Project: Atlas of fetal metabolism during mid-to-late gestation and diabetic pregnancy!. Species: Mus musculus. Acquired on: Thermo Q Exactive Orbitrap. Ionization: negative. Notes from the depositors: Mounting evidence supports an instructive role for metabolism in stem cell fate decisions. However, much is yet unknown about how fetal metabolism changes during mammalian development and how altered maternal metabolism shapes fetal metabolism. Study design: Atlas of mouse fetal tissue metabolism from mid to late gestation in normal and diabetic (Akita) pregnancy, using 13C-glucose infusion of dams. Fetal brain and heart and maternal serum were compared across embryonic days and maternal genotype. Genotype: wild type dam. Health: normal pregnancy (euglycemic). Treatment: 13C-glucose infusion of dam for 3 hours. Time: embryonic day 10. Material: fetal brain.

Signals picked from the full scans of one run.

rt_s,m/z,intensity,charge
40,182.9828,1.6e4,-
40,94.9915,1.4e4,-
40,106.0396,1.1e4,-
43,183.0267,9.7e4,-
43,122.0234,8.3e3,-
47,184.9333,3.2e4,-
50,184.8952,2.4e4,-
50,165.9980,2.3e4,-
50,166.0604,2.3e4,-
53,182.9375,9.7e4,-
53,166.0311,3.0e4,-
57,182.9305,4.0e4,-
57,167.0526,2.0e4,-
60,182.8957,7.3e4,-
60,169.0857,8.6e3,-
64,343.0626,1.9e4,-
64,443.1491,8.8e3,-
67,182.9563,7.8e4,-
67,154.9459,2.2e4,-
67,173.9565,1.8e4,-
67,166.0647,1.5e4,-
70,232.9238,1.9e4,-
74,632.2543,9.0e3,-
83,747.5163,3.1e5,-
83,182.8959,1.1e5,-
86,681.2947,3.1e5,-
86,857.5172,2.6e5,-
86,762.5064,2.4e5,-
86,367.3572,2.3e5,-
86,738.5066,2.3e5,1
86,77.4778,2.2e5,-
86,485.4220,2.2e5,-
86,564.3430,1.9e5,-
86,485.9945,1.8e5,-
86,183.0276,1.1e5,-
89,546.9374,2.4e5,-
89,740.5214,2.3e5,-
89,375.3108,2.2e5,-
89,716.5212,1.7e5,-
89,121.5720,1.2e5,-
